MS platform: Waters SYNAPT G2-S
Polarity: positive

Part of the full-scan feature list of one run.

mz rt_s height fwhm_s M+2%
398.253 381 8.0e3 21 -
237.111 381 6.8e3 21 -
133.102 381 6.4e3 55 -
461.177 381 6.1e3 21 -
281.173 381 5.0e3 21 -
171.117 381 4.8e3 26 -
427.193 381 4.8e3 38 -
159.117 381 4.4e3 67 -
323.183 381 4.0e3 53 -
213.164 381 3.9e3 45 -
336.217 386 1.5e5 17 -
478.207 386 5.1e4 29 -
305.186 386 4.9e4 17 -
476.191 386 2.8e4 17 -
267.123 386 2.2e4 43 -
199.022 386 1.1e4 41 -
549.266 386 9.3e3 29 -
191.107 386 7.2e3 29 -
277.142 386 6.8e3 38 -
493.166 386 6.7e3 21 -
300.159 386 4.7e3 29 -
325.162 386 4.0e3 17 -
351.215 386 3.8e3 62 -
441.173 386 3.8e3 26 -
356.243 390 1.7e5 17 -
430.295 390 7.1e4 17 -
287.201 390 6.9e4 17 -
413.178 390 4.8e4 17 -
412.284 390 3.5e4 17 -
448.305 390 2.9e4 26 -
435.198 390 1.9e4 17 -
344.243 390 1.5e4 26 -
511.284 390 1.4e4 26 -
201.164 390 9.8e3 17 -
269.190 390 9.0e3 34 -
237.148 390 8.6e3 21 -
349.199 390 7.1e3 17 -
375.176 390 5.2e3 29 -
161.133 390 5.0e3 62 -
145.102 390 4.8e3 63 -
353.157 390 4.8e3 12 -
389.120 390 4.7e3 22 -
481.205 390 4.3e3 38 -
437.178 390 4.2e3 41 -
265.142 390 4.1e3 29 -
488.297 390 3.8e3 29 -
465.247 395 1.9e4 29 -
177.091 395 1.7e4 34 -
453.209 395 8.4e3 34 -
591.277 395 5.3e3 29 -
223.170 395 4.8e3 41 -
237.185 395 4.0e3 29 -
355.263 399 6.1e4 26 -
451.193 399 4.6e4 17 -
589.297 399 3.5e4 21 -
326.233 399 1.4e4 16 -
353.247 399 1.3e4 29 -
439.193 399 1.2e4 34 -
371.258 399 9.2e3 41 -
389.268 399 8.4e3 26 -
261.110 399 6.7e3 41 -
279.158 399 5.9e3 33 -
203.180 399 5.1e3 21 -
413.266 399 4.1e3 75 -
339.178 399 4.1e3 33 -
411.199 399 3.9e3 29 -
314.233 403 1.0e6 12 -
338.233 403 8.5e4 16 -
255.160 403 3.6e4 12 -
595.348 403 2.4e4 16 -
460.222 403 1.4e4 24 -
506.206 403 1.2e4 16 -
295.152 403 1.1e4 16 -
353.194 403 9.5e3 21 -
189.164 403 6.6e3 16 -
207.175 403 6.1e3 16 -
318.173 403 4.9e3 16 -
263.164 403 4.1e3 41 -
204.087 403 4.0e3 38 -
138.056 403 3.8e3 24 -
358.259 407 1.8e5 12 -
316.248 407 1.2e5 12 -
737.374 407 1.2e5 21 -
391.136 407 1.5e4 17 -
533.271 407 9.7e3 26 -
446.290 407 6.6e3 21 -
235.170 407 5.5e3 26 -
443.189 407 4.0e3 26 -
483.220 407 4.0e3 58 -
453.173 411 7.7e4 21 -
237.149 411 5.5e4 16 -
357.279 411 4.2e4 25 -
412.284 411 3.6e4 16 -
591.313 411 2.5e4 21 -
337.252 411 1.1e4 16 -
319.190 411 9.8e3 16 -
373.273 411 9.2e3 29 -
386.290 411 8.2e3 21 -
219.175 411 5.8e3 21 -
382.259 411 5.6e3 16 -
